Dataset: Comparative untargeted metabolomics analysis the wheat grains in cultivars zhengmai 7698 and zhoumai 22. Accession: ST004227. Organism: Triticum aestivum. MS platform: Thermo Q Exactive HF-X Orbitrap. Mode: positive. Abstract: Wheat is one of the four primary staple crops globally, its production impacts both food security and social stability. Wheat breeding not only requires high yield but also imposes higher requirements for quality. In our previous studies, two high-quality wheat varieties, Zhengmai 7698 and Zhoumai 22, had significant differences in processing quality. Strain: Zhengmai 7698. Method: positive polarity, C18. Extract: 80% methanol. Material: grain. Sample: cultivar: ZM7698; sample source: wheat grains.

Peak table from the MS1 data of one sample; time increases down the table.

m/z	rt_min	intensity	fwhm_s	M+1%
442.1918	1.45	4.9e6	5	-
137.0458	1.45	4.7e6	6	-
230.1520	1.45	4.4e6	6	-
290.0804	1.45	4.1e6	6	-
1036.3055	1.45	3.8e6	9	82
158.1177	1.45	3.8e6	6	-
195.0655	1.45	3.3e6	8	-
649.1944	1.46	1.9e7	8	28
251.0698	1.46	1.3e7	6	26
523.2064	1.46	8.5e6	13	-
188.0919	1.46	7.0e6	7	-
262.1286	1.46	5.6e6	6	-
307.0834	1.46	4.7e6	10	-
113.0236	1.46	4.5e6	197	-
857.2611	1.46	3.7e6	11	-
1013.3166	1.46	3.4e6	9	-
277.2122	1.47	2.1e7	5	16
684.2557	1.47	8.3e6	11	-
851.2639	1.47	6.6e6	11	35
744.2921	1.47	6.2e6	5	33
1028.3193	1.47	5.5e6	8	73
1031.3284	1.47	5.4e6	8	45
738.1510	1.47	4.8e6	8	-
866.2600	1.47	3.6e6	8	71
374.1081	1.48	9.0e6	5	-
146.1176	1.48	8.3e6	10	-
784.2204	1.48	7.6e6	9	64
1062.2569	1.48	6.0e6	11	57
280.1391	1.48	3.8e6	6	-
784.3077	1.49	5.0e6	5	39
139.0026	1.49	4.3e6	9	-
153.0408	1.49	4.2e6	7	-
1026.3712	1.49	3.5e6	10	48
622.6695	1.50	4.2e6	8	-
129.0183	1.51	4.9e6	10	-
720.1406	1.51	3.7e6	12	-
322.1067	1.51	3.7e6	7	-
614.1829	1.52	1.3e7	7	43
776.2344	1.52	1.1e7	9	63
703.1941	1.52	8.1e6	8	52
294.0032	1.52	5.6e6	8	-
784.7221	1.52	5.0e6	9	69
541.1414	1.52	3.8e6	8	53
337.0216	1.52	3.7e6	14	-
533.6373	1.52	3.4e6	8	84
695.2086	1.53	1.1e7	8	51
605.1764	1.53	8.4e6	9	46
622.1681	1.53	8.4e6	8	60
370.0832	1.53	7.5e6	9	27
533.1556	1.53	6.9e6	7	-
900.2040	1.53	6.2e6	9	52
516.1615	1.53	4.6e6	8	56
691.2165	1.53	3.6e6	16	-
362.0969	1.54	2.4e7	8	24
451.1095	1.54	1.4e7	9	40
532.1361	1.54	9.4e6	11	49
452.1100	1.54	8.6e6	9	55
435.1346	1.54	6.6e6	9	47
371.0835	1.54	3.6e6	9	-
445.0486	1.54	3.4e6	14	-
686.2500	1.55	1.8e7	6	32
524.1967	1.55	1.8e7	6	24
427.0760	1.55	8.6e6	12	15
397.0418	1.55	7.7e6	15	-
533.1362	1.55	6.0e6	11	-
411.0984	1.55	4.2e6	11	-
367.0817	1.55	3.3e6	13	-
277.0016	1.56	6.6e6	23	-
191.0390	1.56	6.5e6	11	-
165.0547	1.58	2.4e7	8	10
119.0493	1.58	1.1e7	8	-
147.0441	1.58	8.9e6	8	-
200.0443	1.58	5.9e6	10	-
140.0682	1.58	1.8e7	37	-
150.0584	1.58	1.6e7	11	6
133.0318	1.58	6.0e6	9	-
306.0034	1.58	4.3e6	30	-
233.0640	1.59	3.8e6	8	-
258.0498	1.61	4.6e6	14	-
234.9538	1.68	5.1e6	11	-
233.9459	1.68	4.1e6	8	-
218.9814	1.68	3.8e6	11	-
157.0108	1.69	1.1e7	11	-
281.0518	1.70	5.2e6	20	23
558.0877	1.71	1.5e7	23	52
280.0515	1.71	1.1e7	15	20
305.0844	1.71	9.3e6	7	11
264.0766	1.71	4.3e6	19	41
207.1130	1.72	3.8e6	249	-
118.0913	1.77	4.0e6	12	-
353.0917	1.83	1.0e7	8	30
361.0778	1.83	6.9e6	6	28
684.2558	1.83	4.9e6	6	28
130.0976	1.87	5.5e6	10	-
128.0820	1.88	4.4e6	7	-
203.1393	1.88	4.3e6	7	-
303.1553	1.91	4.1e6	8	17
123.0555	1.93	5.3e6	15	-
308.1076	1.94	3.5e6	2	-
179.0487	1.98	9.8e6	8	5
330.0731	1.98	9.1e6	7	10
233.0591	1.98	7.9e6	8	8
291.0644	1.98	5.3e6	8	13
143.1180	2.01	1.3e7	15	8
116.9862	2.02	7.2e6	67	-
200.1284	2.02	4.5e6	8	-
251.0698	2.07	9.7e6	11	10
150.0584	2.10	1.9e7	13	6
133.0319	2.11	6.7e6	12	9
146.1176	2.15	6.7e6	15	-
139.0027	2.19	1.2e7	11	7
188.0920	2.19	5.0e6	12	-
111.0080	2.19	4.6e6	11	-
277.9722	2.19	4.1e6	12	-
147.0289	2.19	4.1e6	11	-
256.1294	2.19	3.6e6	8	-
228.0846	2.19	3.2e6	7	-
129.0184	2.21	1.1e7	12	6
210.0611	2.21	1.0e7	11	10
291.9514	2.21	9.8e6	13	-
292.9594	2.21	9.1e6	11	9
437.9728	2.21	5.7e6	7	-
276.9871	2.21	5.0e6	12	-
393.9832	2.21	3.8e6	8	-
126.0915	2.21	3.7e6	11	-
438.9805	2.21	3.3e6	7	-
182.1154	2.25	8.6e6	15	8
132.9584	2.30	2.3e7	54	-
130.0500	2.34	1.8e7	16	6
170.0813	2.34	1.6e7	11	9
152.0708	2.35	5.3e6	14	-
154.0474	2.36	3.4e6	12	-
332.1342	2.40	2.1e7	10	15
150.9689	2.43	2.0e7	57	-
113.0349	2.43	1.4e7	14	5
267.0590	2.43	5.8e6	11	12
149.9611	2.47	1.9e7	52	-
132.9584	2.48	2.4e7	22	-
307.0834	2.52	1.6e7	10	23
173.1400	2.55	1.1e7	14	7
115.0392	2.73	4.7e6	11	-
188.0556	2.74	3.5e6	18	-
142.0500	2.77	4.3e6	20	-
170.0450	2.78	3.2e6	19	-
149.9611	2.80	2.1e7	19	-
115.0392	2.82	4.6e6	70	-
132.9584	2.85	2.4e7	2	-
136.0619	2.85	2.1e7	26	-
165.0548	2.87	1.4e7	17	11
119.0494	2.87	5.5e6	16	9
147.0441	2.87	5.0e6	18	10
136.0618	2.88	2.1e7	2	-
132.9583	2.88	2.3e7	2	-
136.0757	2.88	2.1e7	5	9
149.9611	2.89	2.3e7	8	-
205.1338	2.89	2.0e7	243	-
132.9584	2.96	2.3e7	5	-
136.0618	2.96	2.2e7	5	-
155.0703	2.97	1.1e7	130	-
132.9584	3.05	2.4e7	6	-
150.9689	3.05	2.1e7	46	-
136.0618	3.08	2.5e7	6	-
132.9584	3.13	2.4e7	3	-
149.9611	3.13	2.3e7	9	-
330.1385	3.13	3.6e6	16	21
149.9611	3.16	2.4e7	3	-
132.9584	3.16	2.4e7	5	-
149.9611	3.22	2.3e7	2	-
189.9925	3.24	1.7e7	157	-
167.9717	3.24	9.8e6	143	-
192.0081	3.24	6.7e6	176	-
177.9563	3.24	5.5e6	144	-
132.9584	3.28	2.3e7	4	-
139.0390	3.31	4.4e6	44	-
149.9611	3.34	2.3e7	4	-
132.9584	3.34	2.4e7	4	-
365.1055	3.41	2.0e7	6	12
527.1586	3.41	6.9e6	5	21
166.0475	3.45	5.4e6	51	-
132.9584	3.47	2.4e7	7	-
319.1164	3.47	4.2e6	23	-
144.0656	3.49	3.7e6	58	-
132.9583	3.50	2.5e7	3	-
290.0861	3.50	3.5e6	20	-
191.9722	3.54	5.1e6	192	-
149.9611	3.63	2.3e7	3	-
149.9611	3.69	2.4e7	11	-
132.9584	3.72	2.5e7	8	-
118.0865	3.73	2.1e7	13	-
149.9611	3.83	2.4e7	3	-
132.9583	3.84	2.4e7	6	-
139.0390	3.87	4.3e6	6	-
132.9583	3.92	2.5e7	5	-
158.9740	3.93	1.1e7	146	-
176.9847	3.95	9.5e6	139	-
130.9791	3.95	6.2e6	140	-
139.0390	3.97	4.3e6	8	-
149.9611	3.99	2.5e7	13	-
132.9583	4.00	2.5e7	6	-
252.1092	4.00	2.3e7	21	11
